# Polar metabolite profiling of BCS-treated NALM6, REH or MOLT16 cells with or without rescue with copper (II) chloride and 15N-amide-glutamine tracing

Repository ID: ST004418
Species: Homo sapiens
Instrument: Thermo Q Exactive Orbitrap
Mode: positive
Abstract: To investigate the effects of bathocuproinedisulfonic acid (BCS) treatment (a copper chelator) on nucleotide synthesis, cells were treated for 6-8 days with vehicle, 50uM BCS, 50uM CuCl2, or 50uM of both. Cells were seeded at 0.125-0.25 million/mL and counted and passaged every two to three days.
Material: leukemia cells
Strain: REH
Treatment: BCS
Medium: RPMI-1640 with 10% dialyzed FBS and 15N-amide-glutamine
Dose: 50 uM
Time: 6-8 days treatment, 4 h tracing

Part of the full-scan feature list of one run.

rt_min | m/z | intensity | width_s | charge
7.29 | 218.085 | 1.3e5 | 6 | -
7.29 | 288.070 | 1.2e5 | 16 | -
7.29 | 273.107 | 1.2e5 | 19 | -
7.29 | 188.056 | 1.2e5 | 23 | -
7.29 | 325.101 | 1.2e5 | 9 | -
7.29 | 268.092 | 1.2e5 | 16 | -
7.29 | 177.066 | 1.2e5 | 15 | -
7.29 | 334.075 | 1.0e5 | 13 | -
7.32 | 454.054 | 9.0e5 | 12 | 1
7.32 | 344.107 | 7.4e5 | 13 | -
7.32 | 433.108 | 7.3e5 | 15 | 1
7.32 | 158.027 | 6.9e5 | 12 | -
7.32 | 371.053 | 5.3e5 | 12 | -
7.32 | 146.027 | 5.3e5 | 12 | -
7.32 | 325.063 | 5.2e5 | 13 | -
7.32 | 272.076 | 5.0e5 | 20 | -
7.32 | 199.072 | 4.2e5 | 13 | -
7.32 | 317.096 | 3.1e5 | 15 | -
7.32 | 241.154 | 3.0e5 | 23 | -
7.32 | 363.038 | 2.9e5 | 12 | -
7.32 | 431.092 | 2.7e5 | 20 | -
7.32 | 403.078 | 2.7e5 | 12 | -
7.32 | 308.096 | 2.6e5 | 15 | -
7.32 | 186.040 | 2.5e5 | 13 | -
7.32 | 525.147 | 2.3e5 | 15 | -
7.32 | 311.086 | 2.2e5 | 35 | -
7.32 | 217.118 | 2.2e5 | 16 | -
7.32 | 231.061 | 2.1e5 | 10 | -
7.32 | 181.061 | 2.1e5 | 15 | -
7.32 | 365.032 | 1.8e5 | 10 | -
7.32 | 233.065 | 1.6e5 | 13 | -
7.32 | 395.128 | 1.6e5 | 15 | -
7.32 | 158.093 | 1.6e5 | 20 | -
7.32 | 353.118 | 1.5e5 | 9 | -
7.32 | 345.091 | 1.4e5 | 10 | -
7.32 | 314.049 | 1.2e5 | 9 | -
7.32 | 111.092 | 1.1e5 | 26 | -
7.32 | 210.040 | 1.1e5 | 17 | -
7.32 | 457.064 | 9.2e4 | 10 | -
7.34 | 320.077 | 5.7e5 | 19 | -
7.34 | 278.099 | 5.6e5 | 15 | -
7.34 | 155.045 | 5.5e5 | 17 | -
7.34 | 425.139 | 4.7e5 | 15 | -
7.34 | 421.144 | 3.3e5 | 12 | -
7.34 | 307.112 | 2.8e5 | 23 | -
7.34 | 317.046 | 2.1e5 | 16 | -
7.34 | 319.081 | 1.6e5 | 13 | -
7.34 | 636.037 | 1.5e5 | 9 | -
7.34 | 366.073 | 1.4e5 | 10 | -
7.34 | 501.390 | 1.4e5 | 25 | -
7.34 | 427.097 | 1.3e5 | 7 | -
7.34 | 408.112 | 1.1e5 | 38 | -
7.37 | 184.061 | 6.9e5 | 39 | -
7.37 | 242.066 | 6.1e5 | 19 | -
7.37 | 383.053 | 2.9e5 | 19 | -
7.37 | 328.063 | 2.8e5 | 15 | -
7.37 | 640.033 | 2.1e5 | 12 | -
7.37 | 137.035 | 1.8e5 | 16 | -
7.37 | 420.318 | 1.2e5 | 18 | -
7.37 | 376.133 | 1.1e5 | 23 | -
7.37 | 151.097 | 1.1e5 | 127 | -
7.39 | 372.138 | 2.1e5 | 16 | -
7.39 | 778.511 | 1.6e5 | 22 | -
7.41 | 302.097 | 2.5e5 | 20 | -
7.41 | 196.072 | 1.7e5 | 15 | -
7.44 | 319.064 | 5.3e5 | 34 | -
7.44 | 143.034 | 2.6e5 | 28 | -
7.44 | 291.081 | 2.0e5 | 28 | -
7.44 | 341.046 | 1.9e5 | 19 | -
7.44 | 150.128 | 1.9e5 | 89 | -
7.44 | 174.998 | 1.5e5 | 9 | -
7.44 | 554.105 | 1.3e5 | 16 | -
7.44 | 312.113 | 1.0e5 | 34 | -
7.44 | 313.142 | 8.5e4 | 7 | -
7.44 | 380.154 | 7.9e4 | 10 | -
7.46 | 175.072 | 4.5e5 | 23 | -
7.46 | 141.018 | 2.8e5 | 26 | -
7.46 | 211.071 | 2.7e5 | 19 | -
7.46 | 194.103 | 1.8e5 | 18 | -
7.46 | 485.070 | 1.5e5 | 9 | -
7.46 | 393.289 | 1.3e5 | 18 | -
7.46 | 188.075 | 1.3e5 | 20 | -
7.46 | 365.117 | 1.2e5 | 25 | -
7.46 | 88.112 | 8.6e4 | 10 | -
7.49 | 289.072 | 4.1e5 | 34 | -
7.49 | 263.086 | 2.3e5 | 16 | -
7.49 | 221.085 | 1.5e5 | 22 | -
7.49 | 260.087 | 1.4e5 | 12 | -
7.49 | 160.097 | 1.2e5 | 20 | -
7.49 | 200.184 | 1.1e5 | 40 | -
7.49 | 337.030 | 1.0e5 | 12 | -
7.51 | 228.062 | 4.4e5 | 19 | -
7.51 | 786.159 | 3.5e5 | 13 | 1
7.51 | 183.029 | 3.0e5 | 22 | -
7.51 | 113.035 | 2.1e5 | 16 | -
7.51 | 113.023 | 2.1e5 | 32 | -
7.51 | 185.045 | 1.9e5 | 29 | -
7.51 | 555.110 | 1.8e5 | 16 | -
7.51 | 189.124 | 1.7e5 | 20 | -
7.51 | 129.092 | 1.5e5 | 15 | -
